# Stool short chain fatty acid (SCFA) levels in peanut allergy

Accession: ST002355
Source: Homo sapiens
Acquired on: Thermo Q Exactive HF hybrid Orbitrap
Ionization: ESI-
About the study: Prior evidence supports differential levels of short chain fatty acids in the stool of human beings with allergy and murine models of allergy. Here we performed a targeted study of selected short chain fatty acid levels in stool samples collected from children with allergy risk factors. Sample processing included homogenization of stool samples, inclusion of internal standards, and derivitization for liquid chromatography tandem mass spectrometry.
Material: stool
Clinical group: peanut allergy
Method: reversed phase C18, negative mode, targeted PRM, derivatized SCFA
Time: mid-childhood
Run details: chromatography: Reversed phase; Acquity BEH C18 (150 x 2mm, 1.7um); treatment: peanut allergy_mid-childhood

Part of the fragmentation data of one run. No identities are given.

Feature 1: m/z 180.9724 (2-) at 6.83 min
92.9187,33;
92.9925,294;
112.9844,990;
136.9084,29;
136.9825,999;
152.9175,20;
180.9729,221

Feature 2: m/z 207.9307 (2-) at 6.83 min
72.3885,54;
87.9240,880;
103.9190,999;
104.9266,129;
105.9342,113;
118.9430,51;
123.9452,85;
134.4735,50;
140.0124,51;
141.3704,43;
145.9305,62;
166.0610,70;
179.9349,169

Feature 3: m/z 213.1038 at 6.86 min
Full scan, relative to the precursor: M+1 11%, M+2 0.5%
107.0365,18;
122.0237,22;
137.0346,386;
138.0408,28;
150.0190,10;
153.0517,120;
166.1028,15;
169.0912,112;
170.0975,260;
178.0251,15;
194.0870,11;
195.0933,21;
213.1037,999

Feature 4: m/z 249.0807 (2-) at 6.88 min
68.3137,21;
133.6111,20;
137.0347,83;
153.0513,28;
165.0914,36;
169.0914,33;
170.0973,96;
178.2462,22;
188.1483,25;
213.1037,999;
218.2645,21

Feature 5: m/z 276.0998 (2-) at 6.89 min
61.9871,999;
64.0523,23;
100.0108,21;
114.2955,21;
151.3388,22;
153.8507,22;
212.0947,24

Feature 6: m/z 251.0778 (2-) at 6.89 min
50.0963,26;
60.9595,32;
71.5803,26;
128.8014,31;
133.8775,29;
137.0354,70;
153.0519,38;
169.0916,32;
170.0972,81;
184.0909,27;
201.8611,29;
213.1037,999;
233.0805,30

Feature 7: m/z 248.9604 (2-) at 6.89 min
112.9845,226;
137.0346,83;
153.0520,29;
169.0914,25;
170.0974,70;
213.1037,999

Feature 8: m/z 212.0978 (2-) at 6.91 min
107.0363,25;
122.0241,37;
137.0346,563;
138.0409,42;
152.0454,35;
153.0517,157;
165.0964,18;
168.0851,90;
169.0912,345;
170.0974,96;
178.0251,17;
194.0866,33;
212.0974,999

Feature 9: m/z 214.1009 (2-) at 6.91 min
107.0367,30;
108.0401,36;
122.0240,30;
123.0274,42;
137.0347,535;
138.0384,999;
139.0444,74;
151.0221,43;
153.0518,190;
154.0556,344;
167.1057,73;
169.0915,62;
170.0955,498;
171.1010,843;
179.0287,30;
195.0898,32;
196.0954,58

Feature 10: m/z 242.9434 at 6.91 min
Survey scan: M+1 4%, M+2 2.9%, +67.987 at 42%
118.9652,47;
146.9602,709;
155.1423,31;
174.9552,999

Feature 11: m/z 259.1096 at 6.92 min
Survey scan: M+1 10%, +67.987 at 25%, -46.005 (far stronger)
56.8590,128;
83.4470,133;
92.9761,151;
128.6587,139;
213.1045,999;
213.4138,133

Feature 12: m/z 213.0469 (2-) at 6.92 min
92.0254,20;
107.0363,45;
122.0234,62;
137.0345,999;
138.0408,75;
150.0189,22;
153.0517,301;
166.1024,47;
169.0911,293;
170.0975,709;
178.0245,28;
194.0872,30;
195.0918,49

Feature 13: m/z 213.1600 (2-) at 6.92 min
107.0363,55;
122.0236,52;
137.0346,999;
138.0406,91;
138.0852,26;
150.0185,35;
153.0517,289;
166.1020,35;
169.0912,277;
170.0975,641;
178.0254,35;
194.0871,30;
195.0934,28

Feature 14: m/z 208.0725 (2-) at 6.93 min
106.0285,11;
107.0366,23;
122.0233,29;
137.0346,497;
150.0186,14;
152.0456,228;
161.0712,18;
165.0660,409;
178.0252,18;
190.0612,38;
208.0722,999

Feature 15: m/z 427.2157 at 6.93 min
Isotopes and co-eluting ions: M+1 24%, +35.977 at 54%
51.8992,130;
146.1331,177;
213.1035,999;
298.0057,159;
308.8815,142

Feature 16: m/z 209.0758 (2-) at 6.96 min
54.9817,13;
60.2238,15;
65.2833,12;
92.1453,12;
110.2863,11;
113.9149,10;
122.0234,12;
137.0346,170;
138.0385,317;
152.0452,75;
153.0497,124;
157.0058,11;
162.0747,15;
165.0664,41;
166.0697,339;
179.0291,16;
191.0647,36;
209.0758,999

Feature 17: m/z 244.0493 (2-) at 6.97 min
74.6693,50;
75.8365,47;
81.6180,49;
86.9612,60;
102.2066,57;
127.5070,49;
137.0347,91;
165.0659,114;
173.7906,56;
192.0040,50;
208.0724,999

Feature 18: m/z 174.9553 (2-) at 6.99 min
118.9651,190;
146.9601,999;
174.9552,104

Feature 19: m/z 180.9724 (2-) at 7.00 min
57.1269,24;
65.3850,23;
78.9580,24;
83.0239,24;
84.2656,21;
92.9187,35;
92.9926,337;
112.9844,999;
136.9089,47;
136.9825,964;
152.9161,43;
180.9729,210

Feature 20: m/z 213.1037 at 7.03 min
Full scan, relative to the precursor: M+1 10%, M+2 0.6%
62.9756,8;
122.0234,18;
137.0346,399;
138.0408,36;
153.0517,134;
166.1026,22;
169.0909,121;
170.0975,255;
178.0253,15;
194.0860,21;
195.0937,20;
213.1037,999

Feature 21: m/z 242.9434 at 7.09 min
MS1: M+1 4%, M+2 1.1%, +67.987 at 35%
118.9651,56;
146.9602,681;
174.9553,999

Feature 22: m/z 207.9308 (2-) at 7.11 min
58.6379,46;
65.0420,48;
84.5916,58;
87.9240,886;
88.9319,51;
101.9391,46;
103.9191,999;
104.9265,84;
105.9347,69;
118.9430,61;
123.9450,145;
137.0350,274;
152.0459,140;
164.9289,51;
165.0660,287;
166.0616,69;
179.9352,336

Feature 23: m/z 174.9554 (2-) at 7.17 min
118.9651,204;
146.9602,999;
174.9554,98

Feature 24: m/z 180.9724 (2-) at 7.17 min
65.3840,26;
92.9188,30;
92.9926,370;
112.9845,967;
136.9082,22;
136.9826,999;
152.9161,20;
154.3438,23;
180.9731,238

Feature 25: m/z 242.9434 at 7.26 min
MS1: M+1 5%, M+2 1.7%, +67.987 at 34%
118.9652,46;
146.9601,709;
174.9552,999

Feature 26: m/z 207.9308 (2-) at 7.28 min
50.1519,52;
73.4492,72;
87.9240,870;
98.3443,55;
103.9191,999;
104.9270,160;
105.9347,132;
106.9428,71;
109.1582,64;
109.7388,59;
123.9454,141;
163.9846,80;
179.9362,313;
180.3150,61

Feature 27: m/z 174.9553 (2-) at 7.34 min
118.9651,191;
146.9601,999;
174.9553,102

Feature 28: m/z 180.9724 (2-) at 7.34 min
92.9187,50;
92.9925,349;
112.9845,999;
136.9091,28;
136.9826,983;
180.9731,235

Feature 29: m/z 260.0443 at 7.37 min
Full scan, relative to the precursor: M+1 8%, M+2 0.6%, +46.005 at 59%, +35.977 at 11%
62.9629,95;
76.9785,76;
78.9578,404;
93.9815,54;
109.0049,999;
245.0207,37;
260.0440,283

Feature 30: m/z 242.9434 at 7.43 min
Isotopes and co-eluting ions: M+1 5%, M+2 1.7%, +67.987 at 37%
118.9651,43;
146.9601,636;
174.9552,999

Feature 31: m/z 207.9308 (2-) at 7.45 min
87.9242,865;
103.9192,999;
104.1676,62;
104.9267,114;
105.9348,128;
106.7210,58;
123.9448,132;
162.9326,68;
163.9854,67;
179.9362,275;
229.6516,64

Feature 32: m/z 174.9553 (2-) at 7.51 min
118.9652,205;
146.9602,999;
174.9553,96

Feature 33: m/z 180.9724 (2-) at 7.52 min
92.9186,34;
92.9926,307;
112.9845,926;
136.9825,999;
152.9156,21;
180.9728,228

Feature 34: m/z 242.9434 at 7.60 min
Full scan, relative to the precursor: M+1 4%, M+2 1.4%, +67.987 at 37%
118.9651,43;
146.9602,626;
174.9552,999

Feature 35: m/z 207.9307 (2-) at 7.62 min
74.5430,42;
87.9241,720;
88.9315,68;
103.9190,999;
104.9272,117;
105.9343,91;
106.9419,56;
112.3336,49;
118.9920,53;
123.9448,102;
127.8681,56;
179.9350,201

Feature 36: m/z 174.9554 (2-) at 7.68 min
118.9651,191;
146.9601,999;
174.9553,98

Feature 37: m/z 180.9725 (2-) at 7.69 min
57.1278,23;
88.2046,25;
92.9189,30;
92.9925,347;
112.9845,869;
136.9091,30;
136.9826,999;
152.9164,26;
180.9728,216

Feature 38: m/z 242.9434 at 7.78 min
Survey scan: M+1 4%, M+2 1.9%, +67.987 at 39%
118.9651,43;
146.9602,648;
174.9552,999

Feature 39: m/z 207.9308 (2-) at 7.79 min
82.5332,58;
87.9242,859;
89.0860,57;
89.5837,48;
103.9190,999;
104.9267,113;
106.9423,64;
111.2660,57;
123.9450,98;
132.1975,58;
166.0619,96;
179.9351,165

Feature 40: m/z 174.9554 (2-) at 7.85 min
118.9651,189;
146.9602,999;
174.9553,100
